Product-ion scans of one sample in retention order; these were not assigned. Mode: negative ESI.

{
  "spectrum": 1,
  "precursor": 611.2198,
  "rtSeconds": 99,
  "mz": [563.228, 535.168, 513.210, 519.238, 122.974, 343.139, 386.187, 61.990, 159.023, 282.032, 325.159, 339.194, 412.109, 465.075, 475.203, 485.214, 505.212, 507.182],
  "intensity": [100, 39, 31, 23, 16, 16, 16, 8, 8, 8, 8, 8, 8, 8, 8, 8, 8, 8]
}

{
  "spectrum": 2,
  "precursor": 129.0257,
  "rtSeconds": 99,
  "mz": [67.024, 41.009, 41.997, 55.021, 67.934],
  "intensity": [100, 50, 43, 43, 43]
}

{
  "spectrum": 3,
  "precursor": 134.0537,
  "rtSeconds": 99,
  "mz": [80.965, 107.036, 79.958, 92.025, 90.008, 41.015, 65.019, 57.987, 59.019, 64.006, 66.010, 74.024, 79.020, 101.927, 106.015],
  "intensity": [100, 42, 32, 27, 11, 5, 5, 5, 5, 5, 5, 5, 5, 5, 5]
}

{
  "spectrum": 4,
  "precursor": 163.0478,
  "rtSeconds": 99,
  "mz": [80.965, 79.958, 136.006, 91.056, 61.989, 67.022, 92.025, 42.002, 60.971, 65.018, 65.995, 76.970, 93.012, 107.031, 108.041, 116.918, 117.038, 119.027],
  "intensity": [100, 49, 24, 22, 5, 5, 5, 3, 3, 3, 3, 3, 3, 3, 3, 3, 3, 3]
}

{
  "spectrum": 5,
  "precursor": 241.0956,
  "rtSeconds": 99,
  "mz": [41.999, 125.035, 97.005, 184.000],
  "intensity": [100, 48, 4, 2]
}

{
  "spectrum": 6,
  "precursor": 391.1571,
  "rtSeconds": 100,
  "mz": [216.088, 244.082, 319.236, 61.989, 80.964, 298.093, 193.123, 341.102, 114.020, 122.975, 235.133, 353.232, 59.018, 179.141, 191.144, 199.109, 201.069, 237.153],
  "intensity": [100, 70, 19, 18, 13, 13, 11, 11, 8, 8, 8, 8, 5, 5, 5, 5, 5, 5]
}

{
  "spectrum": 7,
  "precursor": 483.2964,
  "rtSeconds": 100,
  "mz": [255.230, 241.084, 122.975, 152.994, 245.040, 41.998, 227.041, 80.965, 153.980, 216.090, 244.080, 481.763],
  "intensity": [100, 30, 8, 7, 7, 6, 4, 3, 3, 3, 3, 3]
}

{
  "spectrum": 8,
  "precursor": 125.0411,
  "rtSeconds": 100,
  "mz": [81.956, 42.000, 79.958, 96.977],
  "intensity": [100, 19, 6, 4]
}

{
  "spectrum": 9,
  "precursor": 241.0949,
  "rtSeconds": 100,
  "mz": [41.998, 125.035, 97.003],
  "intensity": [100, 64, 4]
}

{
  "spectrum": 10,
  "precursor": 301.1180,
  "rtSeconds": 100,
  "mz": [41.999, 59.014, 241.080, 125.035, 151.052],
  "intensity": [100, 92, 18, 8, 4]
}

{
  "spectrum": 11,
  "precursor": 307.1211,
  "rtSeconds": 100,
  "mz": [59.014, 61.986, 122.972, 111.018, 124.006, 165.016, 241.082, 249.096, 42.001, 46.996, 58.032, 63.989, 75.002, 79.955, 80.923, 81.994, 83.052, 89.021],
  "intensity": [100, 75, 75, 50, 50, 50, 50, 50, 25, 25, 25, 25, 25, 25, 25, 25, 25, 25]
}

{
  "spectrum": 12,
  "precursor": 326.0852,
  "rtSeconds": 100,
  "mz": [124.006, 308.057, 80.965, 79.959, 226.052, 296.059, 184.011, 121.992, 122.974, 170.061, 280.068, 61.988, 84.009, 100.040, 106.983, 120.045, 125.038, 133.991],
  "intensity": [100, 27, 25, 19, 16, 12, 10, 7, 7, 7, 7, 5, 5, 5, 5, 5, 5, 5]
}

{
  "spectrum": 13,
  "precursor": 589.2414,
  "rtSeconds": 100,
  "mz": [513.195, 485.196, 545.222, 486.206, 512.214],
  "intensity": [100, 32, 21, 5, 2]
}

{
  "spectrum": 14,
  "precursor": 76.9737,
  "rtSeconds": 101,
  "mz": [59.969, 76.972],
  "intensity": [100, 81]
}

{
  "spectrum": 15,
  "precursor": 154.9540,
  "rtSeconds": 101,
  "mz": [59.014, 76.970],
  "intensity": [100, 7]
}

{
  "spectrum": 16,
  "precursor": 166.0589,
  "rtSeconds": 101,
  "mz": [108.043, 59.015, 79.957, 136.040, 92.052, 107.039, 138.057, 76.974, 94.030, 94.980, 150.011, 45.996, 66.035, 75.988, 91.017, 93.019, 110.034, 120.051],
  "intensity": [100, 28, 25, 17, 13, 13, 13, 9, 9, 9, 9, 4, 4, 4, 4, 4, 4, 4]
}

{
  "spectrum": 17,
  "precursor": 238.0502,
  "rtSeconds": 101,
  "mz": [79.957, 98.025, 81.954, 80.969, 82.961, 124.004, 78.918, 106.983, 193.958, 206.009, 45.002, 59.017, 60.019, 71.012, 89.024, 108.980, 125.998, 136.011],
  "intensity": [100, 80, 68, 40, 36, 23, 12, 12, 12, 12, 8, 8, 8, 8, 8, 8, 8, 8]
}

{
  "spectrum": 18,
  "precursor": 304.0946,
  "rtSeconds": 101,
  "mz": [61.988, 277.126, 80.966],
  "intensity": [100, 22, 4]
}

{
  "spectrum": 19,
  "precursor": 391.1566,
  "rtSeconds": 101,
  "mz": [216.086, 244.083, 61.987, 319.232, 277.119, 122.978, 315.120, 80.966, 298.096, 59.015, 79.955, 140.984, 245.008, 337.230, 341.105, 359.105, 106.988, 149.005],
  "intensity": [100, 76, 40, 29, 22, 19, 19, 15, 15, 12, 12, 12, 12, 12, 12, 12, 8, 8]
}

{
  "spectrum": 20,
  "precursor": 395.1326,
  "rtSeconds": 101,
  "mz": [122.975, 79.957, 94.978, 61.991],
  "intensity": [100, 15, 5, 3]
}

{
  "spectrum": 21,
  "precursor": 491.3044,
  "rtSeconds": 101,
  "mz": [122.974, 124.009, 61.989, 253.053, 79.955, 249.012, 391.141, 447.138, 447.292, 476.218, 86.988, 94.978, 134.046, 152.991, 154.008, 187.049, 205.022, 211.040],
  "intensity": [100, 86, 69, 52, 34, 34, 34, 34, 34, 34, 17, 17, 17, 17, 17, 17, 17, 17]
}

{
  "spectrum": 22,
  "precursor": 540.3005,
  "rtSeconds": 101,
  "mz": [301.212, 491.276, 298.156, 122.975, 124.004, 152.998, 182.021, 227.996, 257.224, 461.261, 474.254, 481.205, 522.231, 61.995, 94.984, 171.102, 192.056, 206.015],
  "intensity": [100, 44, 18, 12, 12, 12, 12, 12, 12, 12, 12, 12, 12, 6, 6, 6, 6, 6]
}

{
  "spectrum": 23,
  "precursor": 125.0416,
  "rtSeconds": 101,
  "mz": [81.954, 41.999, 79.955, 66.967],
  "intensity": [100, 14, 7, 3]
}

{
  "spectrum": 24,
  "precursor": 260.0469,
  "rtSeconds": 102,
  "mz": [80.964, 96.958, 124.004, 79.959, 106.980, 232.041, 233.054, 108.046, 150.028, 152.066, 189.016, 41.996, 61.989, 73.042, 83.049, 122.977, 127.048, 134.061],
  "intensity": [100, 39, 39, 15, 11, 11, 11, 7, 7, 7, 7, 4, 4, 4, 4, 4, 4, 4]
}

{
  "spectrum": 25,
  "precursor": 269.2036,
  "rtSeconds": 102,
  "mz": [122.975, 94.980, 79.957, 59.013, 61.988, 80.967, 124.006, 124.980, 207.138, 41.997, 64.971, 71.049, 81.963, 88.006, 92.961, 96.977, 111.018, 121.050],
  "intensity": [100, 33, 32, 5, 5, 5, 5, 5, 5, 2, 2, 2, 2, 2, 2, 2, 2, 2]
}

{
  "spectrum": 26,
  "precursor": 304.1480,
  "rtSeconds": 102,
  "mz": [61.988, 277.119, 80.966, 79.958],
  "intensity": [100, 37, 5, 2]
}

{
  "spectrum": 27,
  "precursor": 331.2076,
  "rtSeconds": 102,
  "mz": [59.015, 269.190, 241.160, 71.012, 89.022, 95.052, 161.138, 133.101, 97.028, 121.106, 123.083, 147.080, 167.071, 122.977, 124.051, 141.065, 149.095, 160.089],
  "intensity": [100, 34, 30, 17, 15, 15, 12, 9, 8, 8, 8, 8, 8, 6, 6, 6, 6, 6]
}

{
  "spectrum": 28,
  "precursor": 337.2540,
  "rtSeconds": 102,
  "mz": [319.222, 122.974, 59.013, 94.978, 269.183, 124.003, 61.989, 71.011, 79.959, 80.914, 91.056, 116.050, 161.127, 192.041, 201.149, 241.160, 255.235],
  "intensity": [100, 9, 7, 7, 7, 5, 4, 4, 4, 4, 4, 4, 4, 4, 4, 4, 4]
}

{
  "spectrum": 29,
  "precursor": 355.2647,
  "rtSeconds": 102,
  "mz": [319.227, 337.238, 237.146, 59.014, 112.953, 275.235, 301.204, 122.974, 209.162],
  "intensity": [100, 18, 4, 3, 3, 3, 3, 2, 2]
}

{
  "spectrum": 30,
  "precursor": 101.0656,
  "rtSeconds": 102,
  "mz": [84.952, 101.066, 41.999, 42.998, 57.997, 83.052],
  "intensity": [100, 100, 50, 43, 43, 43]
}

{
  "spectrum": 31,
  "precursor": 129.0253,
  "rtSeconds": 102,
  "mz": [41.006, 67.019, 55.018, 68.994, 81.036, 42.000, 72.994, 77.976, 79.959, 83.023, 85.031, 87.013],
  "intensity": [100, 100, 50, 50, 50, 43, 43, 43, 43, 43, 43, 43]
}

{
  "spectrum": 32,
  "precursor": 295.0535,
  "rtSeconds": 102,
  "mz": [124.008, 79.957, 80.965, 149.987, 106.980, 144.049, 41.998, 59.016, 122.977, 169.038, 187.053, 201.059, 213.070, 61.987, 83.051, 104.050, 163.074, 199.165],
  "intensity": [100, 56, 36, 20, 15, 12, 9, 9, 9, 9, 9, 9, 9, 6, 6, 6, 6, 6]
}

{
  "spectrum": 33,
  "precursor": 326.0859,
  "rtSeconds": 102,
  "mz": [124.006, 308.057, 80.966, 79.958, 122.972, 226.058, 170.063, 106.982, 280.063, 42.001, 61.987, 121.997, 150.019, 183.012, 184.017, 186.091, 188.073, 189.063],
  "intensity": [100, 31, 25, 20, 16, 16, 13, 10, 10, 7, 7, 7, 7, 7, 7, 7, 7, 7]
}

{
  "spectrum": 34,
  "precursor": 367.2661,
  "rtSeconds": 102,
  "mz": [124.972, 122.975, 317.204, 59.015, 269.193, 41.997, 96.961, 181.125, 349.232, 79.958, 81.033, 81.954, 94.981, 101.062, 124.004, 140.990, 166.017, 167.065],
  "intensity": [100, 85, 65, 52, 52, 39, 39, 39, 39, 26, 26, 26, 26, 26, 26, 26, 26, 26]
}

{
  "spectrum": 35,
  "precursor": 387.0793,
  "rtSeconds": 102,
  "mz": [225.007, 122.975, 59.012, 96.959, 79.957, 61.991, 80.967, 143.043, 145.086, 147.118, 187.066, 233.160, 367.356, 83.049, 85.027, 124.972, 127.010, 138.973],
  "intensity": [100, 23, 18, 14, 10, 7, 7, 7, 7, 7, 7, 7, 7, 4, 4, 4, 4, 4]
}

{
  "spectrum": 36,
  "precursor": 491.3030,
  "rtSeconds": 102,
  "mz": [61.986, 124.006, 253.046, 59.013, 225.009, 78.922, 473.275, 96.965, 122.971, 124.972, 140.980, 154.025, 170.089, 211.038, 217.089, 218.007, 219.004, 235.103],
  "intensity": [100, 45, 36, 27, 27, 18, 18, 9, 9, 9, 9, 9, 9, 9, 9, 9, 9, 9]
}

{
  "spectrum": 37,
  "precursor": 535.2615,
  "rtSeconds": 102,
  "mz": [491.242, 476.218, 463.210, 462.207, 448.190, 236.098],
  "intensity": [100, 56, 11, 8, 4, 3]
}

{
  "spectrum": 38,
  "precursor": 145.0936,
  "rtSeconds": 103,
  "mz": [99.084, 142.944, 76.969, 79.957, 80.967, 97.066, 117.056, 41.005, 42.003, 44.998, 55.024, 57.037, 71.016, 83.014, 120.969, 46.997, 57.977, 59.016],
  "intensity": [100, 100, 67, 67, 67, 67, 67, 33, 33, 33, 33, 33, 33, 33, 33, 29, 29, 29]
}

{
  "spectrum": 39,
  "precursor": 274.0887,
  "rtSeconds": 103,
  "mz": [41.997, 80.965, 217.039, 59.016, 79.957, 106.982, 148.079, 81.954, 122.062, 122.975, 124.008, 166.086, 61.988, 82.961, 96.961, 108.053, 125.005, 126.005],
  "intensity": [100, 59, 59, 44, 44, 44, 44, 29, 29, 29, 29, 29, 15, 15, 15, 15, 15, 15]
}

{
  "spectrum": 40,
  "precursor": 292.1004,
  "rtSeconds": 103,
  "mz": [124.009, 79.957, 80.964, 106.979, 61.989, 122.975, 218.011, 59.011, 74.990, 86.028, 89.026, 95.047, 96.044, 98.021, 100.043, 114.023, 124.978, 146.078],
  "intensity": [100, 28, 28, 28, 17, 17, 11, 6, 6, 6, 6, 6, 6, 6, 6, 6, 6, 6]
}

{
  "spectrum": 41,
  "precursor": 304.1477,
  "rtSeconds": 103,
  "mz": [61.988, 277.124, 80.964, 79.958, 122.975],
  "intensity": [100, 59, 11, 3, 2]
}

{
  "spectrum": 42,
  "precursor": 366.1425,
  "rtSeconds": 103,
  "mz": [122.974, 123.979, 79.959, 94.981, 59.014, 95.983, 223.116, 41.997, 61.987, 80.962, 96.948, 124.984, 127.048, 128.986, 165.017, 180.077, 181.093, 210.055],
  "intensity": [100, 18, 13, 13, 8, 5, 5, 3, 3, 3, 3, 3, 3, 3, 3, 3, 3, 3]
}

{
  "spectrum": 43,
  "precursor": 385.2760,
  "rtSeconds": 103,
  "mz": [317.206, 367.246, 335.220, 349.235, 59.015, 217.957, 96.962, 122.975, 124.000, 124.972, 142.988, 159.004, 305.004, 61.991, 79.959, 80.965, 87.016, 95.948],
  "intensity": [100, 65, 38, 38, 29, 29, 19, 19, 19, 19, 19, 19, 19, 10, 10, 10, 10, 10]
}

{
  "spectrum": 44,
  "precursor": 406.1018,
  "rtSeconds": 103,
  "mz": [80.965, 61.988, 96.963, 106.983, 178.018, 317.216, 79.959, 91.052, 122.982, 143.037, 144.028, 164.042, 179.026, 199.086, 226.098, 232.017, 246.076, 259.929],
  "intensity": [100, 50, 50, 50, 50, 50, 25, 25, 25, 25, 25, 25, 25, 25, 25, 25, 25, 25]
}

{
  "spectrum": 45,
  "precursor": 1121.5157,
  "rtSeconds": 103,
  "mz": [585.214, 509.201, 586.211, 587.225, 473.288, 481.208, 535.214, 553.185, 95.089, 267.053, 287.139, 378.942, 383.841, 413.849, 433.195, 451.454, 454.193, 477.191],
  "intensity": [100, 30, 17, 17, 6, 6, 6, 6, 5, 5, 5, 5, 5, 5, 5, 5, 5, 5]
}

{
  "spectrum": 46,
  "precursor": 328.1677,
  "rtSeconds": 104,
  "mz": [127.053, 61.988, 80.965, 96.965, 298.147, 109.043, 122.977, 126.005, 137.986, 182.015, 222.133, 223.118, 256.037, 266.126, 59.017, 79.959, 81.962, 82.959],
  "intensity": [100, 26, 26, 26, 26, 17, 17, 17, 17, 17, 17, 17, 17, 17, 9, 9, 9, 9]
}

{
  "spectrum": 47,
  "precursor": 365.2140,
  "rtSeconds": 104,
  "mz": [122.975, 79.959, 94.981, 299.142],
  "intensity": [100, 16, 15, 2]
}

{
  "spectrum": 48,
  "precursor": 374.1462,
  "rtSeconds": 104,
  "mz": [80.962, 219.023, 79.957, 220.020, 61.990, 59.014, 96.959, 122.982, 124.008, 134.045, 42.002, 84.008, 94.982, 116.935, 126.894, 158.059, 166.008, 191.012],
  "intensity": [100, 86, 81, 40, 30, 20, 20, 20, 20, 20, 10, 10, 10, 10, 10, 10, 10, 10]
}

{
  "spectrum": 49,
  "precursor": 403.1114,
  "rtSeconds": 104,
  "mz": [96.959, 269.008, 61.989, 79.959, 122.982, 201.018, 225.106, 229.013, 243.019, 256.001, 257.016, 258.013, 271.040, 343.005, 374.072, 96.007, 124.008, 153.973],
  "intensity": [100, 20, 15, 10, 10, 10, 10, 10, 10, 10, 10, 10, 10, 10, 10, 5, 5, 5]
}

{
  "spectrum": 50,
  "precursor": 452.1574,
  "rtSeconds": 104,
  "mz": [122.977, 79.957, 403.087, 256.233, 94.985, 96.959, 121.994, 124.975, 255.235, 278.037, 283.112, 434.161, 61.990, 82.947, 124.009, 179.017, 194.030, 203.021],
  "intensity": [100, 14, 12, 7, 5, 5, 5, 5, 5, 5, 5, 5, 2, 2, 2, 2, 2, 2]
}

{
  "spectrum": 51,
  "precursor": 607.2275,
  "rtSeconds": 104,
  "mz": [509.197, 481.202, 541.223, 531.180, 585.214, 482.208, 525.196],
  "intensity": [100, 15, 9, 9, 5, 2, 2]
}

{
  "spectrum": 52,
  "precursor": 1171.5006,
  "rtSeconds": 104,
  "mz": [585.211, 509.194, 607.198, 531.184, 586.228],
  "intensity": [100, 5, 4, 2, 2]
}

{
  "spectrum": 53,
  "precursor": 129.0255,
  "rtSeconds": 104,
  "mz": [67.023, 55.019, 41.006, 42.002, 69.034, 44.015, 57.978, 79.958],
  "intensity": [100, 67, 33, 33, 33, 29, 29, 29]
}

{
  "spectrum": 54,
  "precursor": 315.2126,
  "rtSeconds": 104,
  "mz": [122.975, 94.979, 59.018, 79.958, 255.233, 113.035, 223.034, 243.168, 41.999, 96.958, 169.100, 271.211, 283.256, 80.965, 84.009, 106.041, 116.050, 120.961],
  "intensity": [100, 19, 15, 13, 13, 10, 10, 10, 8, 8, 8, 8, 8, 5, 5, 5, 5, 5]
}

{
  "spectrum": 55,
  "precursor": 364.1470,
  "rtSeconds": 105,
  "mz": [122.978, 79.954, 298.144, 121.994, 124.007, 164.035, 218.013, 223.112, 364.152, 80.961, 127.056, 149.040, 171.105, 271.204, 75.007, 112.048, 113.012, 123.092],
  "intensity": [100, 80, 80, 60, 60, 60, 60, 60, 60, 40, 40, 40, 40, 40, 20, 20, 20, 20]
}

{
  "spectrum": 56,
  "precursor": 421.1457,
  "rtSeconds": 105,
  "mz": [179.037, 107.053, 257.007, 285.004, 122.977, 205.012, 393.038, 59.016, 106.042, 121.027, 135.031, 229.011, 241.014, 275.018, 303.009, 61.986, 63.961, 78.919],
  "intensity": [100, 19, 17, 12, 9, 9, 9, 7, 7, 7, 7, 7, 7, 7, 7, 5, 5, 5]
}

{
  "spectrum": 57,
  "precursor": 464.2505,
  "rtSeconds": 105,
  "mz": [122.974, 428.237, 80.964, 121.032, 163.066, 179.030, 390.185, 446.216, 61.984, 103.001, 119.978, 124.012, 152.987, 155.078, 178.046, 192.036, 195.033, 205.002],
  "intensity": [100, 60, 40, 40, 40, 40, 40, 40, 20, 20, 20, 20, 20, 20, 20, 20, 20, 20]
}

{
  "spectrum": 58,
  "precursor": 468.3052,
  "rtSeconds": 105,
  "mz": [283.176, 169.099, 392.264, 98.026, 122.977, 124.009, 179.037, 205.024, 240.133, 266.144, 369.211, 381.202, 450.310, 464.272, 61.989, 79.959, 96.959, 129.023],
  "intensity": [100, 35, 35, 23, 23, 23, 23, 23, 23, 23, 23, 23, 23, 23, 12, 12, 12, 12]
}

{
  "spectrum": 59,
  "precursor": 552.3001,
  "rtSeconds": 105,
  "mz": [122.978, 328.248, 301.211, 153.001, 61.988, 74.024, 406.089, 468.277, 78.923, 79.959, 94.984, 116.925, 124.973, 170.999, 205.020, 218.013, 224.019, 236.024],
  "intensity": [100, 37, 20, 15, 10, 10, 10, 10, 5, 5, 5, 5, 5, 5, 5, 5, 5, 5]
}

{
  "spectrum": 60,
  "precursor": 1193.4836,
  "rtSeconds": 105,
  "mz": [607.204, 122.975, 585.220, 301.214, 328.255, 472.080, 552.249, 153.006, 180.024, 186.083, 224.019, 227.107, 269.192, 376.961, 380.168, 387.190, 428.170, 436.195],
  "intensity": [100, 40, 40, 20, 20, 20, 20, 17, 17, 17, 17, 17, 17, 17, 17, 17, 17, 17]
}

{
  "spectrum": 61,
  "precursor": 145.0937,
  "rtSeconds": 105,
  "mz": [57.037, 63.965, 79.963, 99.082, 41.004, 76.968, 120.964, 142.948, 42.001, 43.019, 60.995, 80.974, 83.012, 83.960, 97.068, 117.049, 121.969, 55.025],
  "intensity": [100, 100, 100, 100, 67, 67, 67, 67, 33, 33, 33, 33, 33, 33, 33, 33, 33, 29]
}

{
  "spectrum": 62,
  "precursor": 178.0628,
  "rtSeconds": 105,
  "mz": [79.956, 80.962, 59.012, 106.065, 41.997, 61.991, 63.958, 65.999, 76.974, 77.961, 92.028, 93.970, 95.979, 40.019, 41.015, 50.001, 67.020, 78.974],
  "intensity": [100, 100, 67, 67, 33, 33, 33, 33, 33, 33, 33, 33, 33, 29, 29, 29, 29, 29]
}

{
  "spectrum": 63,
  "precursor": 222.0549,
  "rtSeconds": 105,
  "mz": [93.997, 63.961, 78.986, 79.958, 178.055, 150.057, 80.966, 91.981, 124.011, 135.031, 59.016, 64.972, 89.025, 100.081, 114.023, 121.994, 41.003, 61.987],
  "intensity": [100, 68, 55, 23, 22, 17, 13, 13, 13, 13, 9, 9, 9, 9, 9, 9, 4, 4]
}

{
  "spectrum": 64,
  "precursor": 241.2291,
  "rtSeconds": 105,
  "mz": [41.999, 125.035, 97.005, 113.000, 122.975, 183.998, 225.028, 59.017, 69.035, 79.960, 85.028, 106.042, 110.001, 41.003, 58.007, 61.987, 65.999, 72.011],
  "intensity": [100, 28, 21, 7, 7, 7, 7, 5, 5, 5, 5, 5, 5, 2, 2, 2, 2, 2]
}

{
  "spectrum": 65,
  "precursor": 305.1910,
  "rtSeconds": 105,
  "mz": [278.124, 122.975, 61.989, 124.011, 246.007, 277.124, 80.966, 138.019, 150.024, 180.033, 243.176, 78.914, 79.959, 83.052, 94.981, 95.952, 106.043, 115.052],
  "intensity": [100, 38, 20, 20, 20, 20, 15, 15, 15, 15, 15, 10, 10, 10, 10, 10, 10, 10]
}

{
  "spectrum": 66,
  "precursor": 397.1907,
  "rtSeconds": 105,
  "mz": [122.975, 59.015, 94.979, 124.007, 179.030, 79.964, 83.053, 140.983, 205.028, 327.174, 72.973, 80.966, 85.033, 87.005, 95.956, 96.962, 99.011, 106.042],
  "intensity": [100, 45, 14, 14, 14, 9, 9, 9, 9, 9, 5, 5, 5, 5, 5, 5, 5, 5]
}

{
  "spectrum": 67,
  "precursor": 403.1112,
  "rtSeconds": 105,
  "mz": [96.959, 122.977, 257.012, 124.009, 201.013, 269.015, 271.024, 61.987, 69.036, 124.973, 140.987, 229.011, 243.023, 258.020, 385.020, 106.042, 127.046, 136.019],
  "intensity": [100, 18, 18, 14, 14, 11, 11, 7, 7, 7, 7, 7, 7, 7, 7, 4, 4, 4]
}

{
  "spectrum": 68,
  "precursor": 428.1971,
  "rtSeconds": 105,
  "mz": [61.988, 79.955, 108.009, 277.126, 80.966, 122.974, 232.062, 368.153, 403.084, 107.056, 124.003, 150.023, 192.031, 239.152, 257.169, 410.137, 59.012, 84.006],
  "intensity": [100, 100, 100, 100, 75, 75, 75, 75, 75, 50, 50, 50, 50, 50, 50, 50, 25, 25]
}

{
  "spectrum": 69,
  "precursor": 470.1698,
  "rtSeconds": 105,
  "mz": [188.995, 122.974, 438.114, 61.987, 109.041, 140.987, 218.015, 256.237, 428.167, 79.955, 80.965, 107.023, 124.006, 124.965, 152.002, 167.034, 179.026, 184.093],
  "intensity": [100, 8, 8, 6, 6, 6, 6, 6, 6, 3, 3, 3, 3, 3, 3, 3, 3, 3]
}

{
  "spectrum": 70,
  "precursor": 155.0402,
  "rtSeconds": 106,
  "mz": [59.014, 76.969],
  "intensity": [100, 5]
}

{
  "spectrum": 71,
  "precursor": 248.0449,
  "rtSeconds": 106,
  "mz": [184.003, 79.956, 176.992, 80.964, 106.980, 98.036, 206.023, 122.974, 124.009, 134.049, 140.031, 198.018, 41.015, 42.001, 61.990, 81.952, 82.966, 94.030],
  "intensity": [100, 13, 9, 6, 6, 4, 4, 3, 3, 3, 3, 3, 2, 2, 2, 2, 2, 2]
}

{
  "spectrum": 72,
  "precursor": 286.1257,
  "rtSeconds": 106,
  "mz": [59.016, 42.000, 46.998, 60.018, 61.989, 79.963, 83.021, 122.975, 124.012, 125.035, 166.012, 220.147, 226.170, 63.965, 80.965, 95.023, 96.956, 106.039],
  "intensity": [100, 67, 67, 67, 67, 67, 67, 67, 67, 67, 67, 67, 67, 33, 33, 33, 33, 33]
}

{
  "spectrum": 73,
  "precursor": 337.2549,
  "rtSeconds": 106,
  "mz": [319.226, 122.978, 79.958, 59.014, 124.003, 301.221, 44.998, 61.989, 78.958, 80.969, 94.982, 96.960, 141.090, 183.101, 255.046, 255.235, 275.232],
  "intensity": [100, 9, 7, 5, 5, 5, 3, 3, 3, 3, 3, 3, 3, 3, 3, 3, 3]
}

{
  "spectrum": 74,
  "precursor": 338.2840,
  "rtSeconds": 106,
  "mz": [320.234, 219.037, 74.029, 319.226, 150.024, 61.987, 79.955, 122.975, 311.041, 59.015, 80.967, 91.059, 124.006, 142.058, 236.054, 276.242, 42.001, 63.960],
  "intensity": [100, 90, 40, 40, 32, 24, 24, 24, 24, 16, 16, 16, 16, 16, 16, 16, 8, 8]
}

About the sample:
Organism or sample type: Haliotis discus hannai
Mass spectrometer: ABI Sciex 5600 TripleTOF
Preparation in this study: Hepatopancreas of three pooled abalones ground in liquid nitrogen, extracted with methanol:acetonitrile:water 2:2:1, dried and reconstituted; HILIC UHPLC (BEH Amide) on TripleTOF 6600, positive and negative mode.
Treatment: 31 °C acute heat for 3 hours
Acclimation: 30 °C for 62 days
Material: hepatopancreas
Method: negative ion mode, HILIC
Sample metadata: heat exposure: group H exposure to 31°C for 3hours
Study: Metabolomics Adaptation of Juvenile Pacific Abalone Haliotis discus hannai to Heat Stress
